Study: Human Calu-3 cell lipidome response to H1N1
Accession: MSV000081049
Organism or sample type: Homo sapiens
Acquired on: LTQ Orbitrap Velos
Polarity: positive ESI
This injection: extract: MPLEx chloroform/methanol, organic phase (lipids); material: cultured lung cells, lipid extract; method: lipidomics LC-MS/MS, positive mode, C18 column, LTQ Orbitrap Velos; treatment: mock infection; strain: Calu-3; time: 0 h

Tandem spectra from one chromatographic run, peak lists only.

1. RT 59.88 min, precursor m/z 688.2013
strong (>30%): 149.0448 221.0844 223.0804 225.0430 343.0154 357.0679 359.0318 360.0292 361.0265 362.0267 363.0239
medium (5-30%): 151.0415 222.0849 227.0392 239.0950 285.0094 287.0069 301.0590 341.0178 342.0180 344.0161 345.0144 355.0703 356.0709 358.0680 402.9830 431.0857 433.0861

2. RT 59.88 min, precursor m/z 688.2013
strong (>30%): 430.1152 431.0898 432.0922 433.1422
medium (5-30%): 341.0505 343.1060 344.0074 345.0685 356.2017 357.1552 358.1120 359.0160 429.1982 434.1863 671.6777
weak (<5%): 223.0561 282.0392 355.1868 373.3375 447.7632 493.1176 670.8708

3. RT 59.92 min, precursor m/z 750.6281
strong (>30%): 183.9744
medium (5-30%): 185.0583 186.0431 626.6766
weak (<5%): 604.7379

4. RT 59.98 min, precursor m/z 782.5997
strong (>30%): 723.5681
medium (5-30%): 350.0062 519.7095 526.5414 761.4889 772.9613
weak (<5%): 513.4375 600.3777 684.7568 764.4655

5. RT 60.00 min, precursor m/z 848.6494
strong (>30%): 184.0450 789.6597
medium (5-30%): 526.2151 664.5610 665.6893 686.6235 788.8005 818.8226
weak (<5%): 184.8435 482.2341 538.6210 582.6217 814.3663

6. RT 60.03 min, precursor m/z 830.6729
strong (>30%): 184.0378
medium (5-30%): 185.0597 446.5388 510.5877 655.6898 689.6151 707.7346 770.7781 771.6901 787.4993 812.8405 821.2202
weak (<5%): 186.1756 482.7918 490.3617 644.7501 732.6177 775.0149 801.8043

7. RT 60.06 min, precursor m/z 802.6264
strong (>30%): 184.0131
medium (5-30%): 640.6254 679.5767 691.2168 759.7891
weak (<5%): 704.8134

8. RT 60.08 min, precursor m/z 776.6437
strong (>30%): 184.0044
medium (5-30%): 184.9870 186.0175 652.6375

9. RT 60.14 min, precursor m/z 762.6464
strong (>30%): 184.0260 185.1702 322.3402 323.2617
medium (5-30%): 187.0948 369.4124 497.6694 616.6680 617.7308 638.6901 713.6556 736.4680 755.2065
weak (<5%): 186.0344

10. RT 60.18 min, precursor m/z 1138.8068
strong (>30%): 1120.8531
medium (5-30%): 367.0640 528.3197 548.1803 577.2771 632.9116 634.4681 808.6152 820.6313 822.6975 841.8180 855.9327 857.0259 863.4301 995.7312 1104.1428 1121.8115
weak (<5%): 331.0062 547.0646 575.5807 613.5538 676.6541 758.8650 796.6331 1079.1975 1095.6600 1100.6299 1109.9781

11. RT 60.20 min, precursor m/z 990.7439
strong (>30%): 972.9446
medium (5-30%): 301.3351 364.0843 389.2632 389.9449 426.0228 593.4838 633.2309 643.3810 648.7092 667.1102 671.3822 702.8328 706.5420 709.5564 746.7446 756.8297 774.6782 807.9327 810.7317 828.7421 857.9578 863.7269 878.1595 903.5641 915.0219 932.8638 934.7998

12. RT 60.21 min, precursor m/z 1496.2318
strong (>30%): 748.6758
medium (5-30%): 746.6750 747.7236 749.6805 762.6873 931.7677
weak (<5%): 720.7311 721.6620 750.7650 775.7113 1437.2694

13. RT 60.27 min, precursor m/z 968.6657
strong (>30%): 264.3002 626.6865 644.7526 949.9521
medium (5-30%): 276.2455 290.2819 314.3641 348.3062 404.1238 408.3983 492.5603 603.4255 628.6581 879.9152 882.6227 887.6062 894.9604 902.8590 908.6210 924.2135 951.4667 952.6570 964.2535
weak (<5%): 797.8274

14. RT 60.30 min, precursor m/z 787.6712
strong (>30%): 184.1438
medium (5-30%): 184.9956 359.8018 464.4880 505.1562 533.4038 602.5671 664.1193 728.6013 745.8325 769.7206
weak (<5%): 363.2868 492.6022

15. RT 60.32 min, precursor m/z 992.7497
strong (>30%): 389.1020 810.7334 932.9784 933.8002 974.8196
medium (5-30%): 246.2296 258.0081 282.2118 329.0080 329.9159 388.1054 569.2803 584.3331 616.5286 648.7616 650.9332 657.4559 748.7678 791.4849 794.6329 820.7418 845.6835 851.5433 871.7599 950.0449 957.3950 975.7295 990.8486

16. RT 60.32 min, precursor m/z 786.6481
strong (>30%): 184.0381
medium (5-30%): 503.1883 504.2685 727.6136
weak (<5%): 198.0697 758.9324

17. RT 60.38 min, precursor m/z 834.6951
strong (>30%): 651.5559 775.6918 776.7715
medium (5-30%): 184.0159 464.3894 474.4333 652.6924 747.5530 763.9481 775.0743 804.8273 824.1693 825.3129
weak (<5%): 288.1739 627.7903 631.5950 635.5786 654.6310 672.5609 691.3740 713.7188 814.7285

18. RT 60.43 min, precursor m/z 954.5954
strong (>30%): 464.5430 492.6958 612.8171 630.7596 792.7288 796.9288 872.7916 922.3862 936.3826
medium (5-30%): 270.2966 280.2623 411.6788 548.2993 572.4948 576.6757 750.6802 754.8010 811.5709 815.0720 820.9728 824.2103 824.8898 852.8762 867.4907 892.5691 917.8190 937.8314 947.0643

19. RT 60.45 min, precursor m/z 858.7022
strong (>30%): 183.9848 464.8325 478.4444 717.0115 741.0126 799.6132 849.2266
medium (5-30%): 490.6633 492.4215 501.3891 502.4135 535.4909 574.3177 604.3363 637.6118 648.4574 652.5432 675.3462 696.7094 744.3978 755.0181 781.7208 798.6093 800.9191 812.4399 817.4530 822.1941 837.8610

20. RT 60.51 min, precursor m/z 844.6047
strong (>30%): 785.6682
medium (5-30%): 229.8380 369.2106 397.4406 412.1067 426.0361 520.4874 591.1057 626.6523 649.6519 721.6012 802.6331 805.6135 815.1600 816.5536 820.3442 827.0968 833.3641
weak (<5%): 184.0712 535.3297 593.4413 746.5306 825.8334

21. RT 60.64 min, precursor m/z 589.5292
strong (>30%): 135.1089 149.1571 306.2123 307.2054 390.3553 462.3042 464.7048 548.2941 553.8928 571.4752 581.9877
medium (5-30%): 275.2786 291.1479 353.3894 543.2933 572.6287

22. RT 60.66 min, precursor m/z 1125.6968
strong (>30%): 955.6136 1011.6689 1067.6211
medium (5-30%): 899.4438
weak (<5%): 843.6292 1012.7202

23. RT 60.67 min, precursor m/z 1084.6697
strong (>30%): 1011.7483 1066.8165 1067.7876
medium (5-30%): 388.2512 390.2015 412.4587 445.9261 458.3499 474.3021 480.2020 485.4700 497.7883 519.9564 596.6750 643.7164 696.4362 720.0234 770.8622 828.6377 878.6671 885.3905 943.4325 997.8153 1025.7123 1028.5354 1041.6057 1053.1443 1068.4695

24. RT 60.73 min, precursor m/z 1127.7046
strong (>30%): 901.4712 956.4637 957.5890 1012.7693 1013.6936
medium (5-30%): 722.1287 729.7611 845.5042 872.8429 900.4144 958.3595 1067.7429 1069.2220 1069.9703 1100.4948 1109.9486
weak (<5%): 805.6951 863.4767 865.9425 973.6329 1011.5802 1066.6567 1096.0411 1098.3871 1117.3239

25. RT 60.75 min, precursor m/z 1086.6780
strong (>30%): 1069.0137 1069.7242
medium (5-30%): 350.1747 390.4695 484.2912 492.4572 498.4237 591.9006 695.4196 720.5111 726.3929 730.2308 774.7240 782.5221 968.9561 970.7736 1013.5002 1025.4771 1026.7488 1043.5927
weak (<5%): 385.3817 446.0426 480.3391 605.9860 703.4609

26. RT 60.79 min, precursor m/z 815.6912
strong (>30%): 183.9754
medium (5-30%): 184.9810 797.7115
weak (<5%): 185.9990 756.5753

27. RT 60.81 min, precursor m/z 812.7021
strong (>30%): 753.5847
medium (5-30%): 184.0859 208.0318 591.6854 605.5051 629.8019 803.1840
weak (<5%): 517.9593 627.7205 714.8040 782.4147 783.3740

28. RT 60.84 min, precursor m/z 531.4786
strong (>30%): 121.0896 137.0101 263.2866 277.2674 309.3186 343.1290 433.1931 473.4361 513.3223 516.2191 526.2990
medium (5-30%): 514.1140 528.0638

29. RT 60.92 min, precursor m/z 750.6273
strong (>30%): 183.9897 184.9895
medium (5-30%): 185.9790 653.5518
weak (<5%): 626.6835 627.6628

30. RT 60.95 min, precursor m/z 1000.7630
strong (>30%): 264.2702 294.2182 392.1985
medium (5-30%): 106.8866 114.0599 184.0744 215.0172 231.8404 267.9933 330.9603 390.0379 398.2176 511.2056 762.3495

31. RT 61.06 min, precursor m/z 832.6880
strong (>30%): 184.0838 446.5087 595.6484 605.5463 680.3320 734.6146 745.6820 773.6541 774.9667 802.6858 814.8235
medium (5-30%): 281.1109 303.0259 464.5367 472.2228 474.2111 493.4429 494.3316 506.3340 517.0395 623.1506 649.5239 709.6316 743.7025 752.5536 772.3408 813.8218 818.2366

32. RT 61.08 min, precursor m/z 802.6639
strong (>30%): 184.0197
medium (5-30%): 185.0142 186.0080 661.1238 661.7828 759.6110
weak (<5%): 784.7985

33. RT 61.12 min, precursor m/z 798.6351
strong (>30%): 184.0549 739.6083
medium (5-30%): 674.6693 738.6104
weak (<5%): 615.7062 618.7177 700.5820 740.5734 776.5607

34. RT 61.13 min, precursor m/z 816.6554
strong (>30%): 183.9942
medium (5-30%): 185.0465 799.8062
weak (<5%): 719.6335 758.6226

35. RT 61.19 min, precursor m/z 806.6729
strong (>30%): 184.0730 264.2682 278.2841 387.2896
medium (5-30%): 104.1068 185.0759 252.2686 266.2839 282.2784 322.3466 420.3230 492.3778 628.6423 763.5501
weak (<5%): 93.0699 95.0859 107.0859 109.1013 120.9667 164.0085 361.2689 493.3831 643.5904

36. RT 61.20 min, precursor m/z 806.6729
strong (>30%): 264.3077 626.6730 644.7172
medium (5-30%): 278.2723 420.3920 628.6787
weak (<5%): 387.2726 614.8668 623.6160 788.8101

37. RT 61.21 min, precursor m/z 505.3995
strong (>30%): 199.1656 253.0713 446.2997 449.3354 463.3831 487.5000 488.1963
medium (5-30%): 155.0349 184.0114 278.1169 286.0555 382.1646

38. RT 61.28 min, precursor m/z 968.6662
strong (>30%): 874.1088 908.6913 950.2054 951.0994
medium (5-30%): 318.1618 356.0124 392.1478 499.2691 522.5175 547.3920 591.2437 600.5198 617.6133 635.5548 642.5568 751.7117 783.3665 784.6321 785.7843 795.6909 851.1281 871.6023 879.9855 883.7338 886.5193 911.5269 912.7876 948.4468

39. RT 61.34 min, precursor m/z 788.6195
strong (>30%): 184.0094
medium (5-30%): 185.1172 198.0085 307.1748 468.4428 505.1250 547.3531 603.6123 642.8250 664.5471 690.6349 729.5354

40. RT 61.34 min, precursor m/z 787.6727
strong (>30%): 184.1269 503.8392
medium (5-30%): 505.2843 523.3199 663.6971 727.5094 728.6370 769.7999
weak (<5%): 723.7446

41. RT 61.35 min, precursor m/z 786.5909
strong (>30%): 184.0202
medium (5-30%): 503.2323 663.7352 727.7784
weak (<5%): 418.7062 532.4324 534.4611

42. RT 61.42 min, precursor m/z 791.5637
strong (>30%): 184.0955 415.2824 606.7353 667.7595 693.6661 732.6583 773.9351
medium (5-30%): 186.0783 255.0581 296.3611 320.3636 385.4353 451.4350 481.5186 485.4819 535.6545 541.5492 645.9152 668.5428 669.3599 673.5471 674.5458 692.6992 747.8290 748.7837 763.2573 771.3021 775.0695

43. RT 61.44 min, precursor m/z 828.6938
strong (>30%): 184.0472 687.7954
medium (5-30%): 184.9997 186.0995 546.4916 686.6971 769.6129 785.5725 810.7114
weak (<5%): 533.4492 705.8024 795.9904 819.2764

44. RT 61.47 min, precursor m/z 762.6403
strong (>30%): 184.1033 617.6772 639.7006
medium (5-30%): 185.1001 281.2343 408.2869 557.5488 616.6403 638.6747 642.8208 664.5823 744.5952 746.5172
weak (<5%): 237.0781 342.3317 343.3321 381.8491 510.2384 512.4635 534.2832 566.4327 598.7041 606.2672 618.2966 624.8250 721.4834

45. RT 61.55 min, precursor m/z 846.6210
strong (>30%): 146.9816 184.0730 663.5674 787.5605
medium (5-30%): 120.9661 164.0082 185.0767 186.0774 641.5862 683.5946 705.5775 790.3442
weak (<5%): 387.2890

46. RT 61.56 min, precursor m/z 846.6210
strong (>30%): 787.6061 790.3031
medium (5-30%): 723.7211 748.6401 789.4221 803.5784 828.7366
weak (<5%): 578.6982 609.2595 791.2271

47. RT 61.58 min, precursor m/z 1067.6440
strong (>30%): 843.3916 899.4564 955.5187
medium (5-30%): 787.3345 1011.5693
weak (<5%): 91.0071 97.9163 141.0396 219.0623 354.7235 390.0361 479.2455 480.3946 527.4435 713.0214 903.9767 1004.5988

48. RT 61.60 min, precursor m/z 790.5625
strong (>30%): 183.9862 605.6216
medium (5-30%): 185.0399 731.4597 734.3081 735.4888 772.9150
weak (<5%): 492.4583 494.3112 591.5558 692.6455 733.3596

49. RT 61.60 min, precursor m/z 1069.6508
strong (>30%): 788.3317 789.3337 844.3950 845.3981 901.4634
medium (5-30%): 122.9256 234.1019 244.9575 294.1844 646.3128 716.2195 732.2724 733.2753 812.2781 834.5659 836.4286 843.3928 900.4645 957.5226
weak (<5%): 92.1206 184.7796 187.9171 407.2946 453.6921 494.9768 496.5219 614.7214 917.4736

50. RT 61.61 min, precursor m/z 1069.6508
strong (>30%): 1013.6222
medium (5-30%): 957.5836 1012.8521 1014.2350
weak (<5%): 956.5358

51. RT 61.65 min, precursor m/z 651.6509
strong (>30%): 633.6337
medium (5-30%): 429.0760 621.7096
weak (<5%): 264.2308 266.2251 283.2196 386.4305 593.5567 631.7318
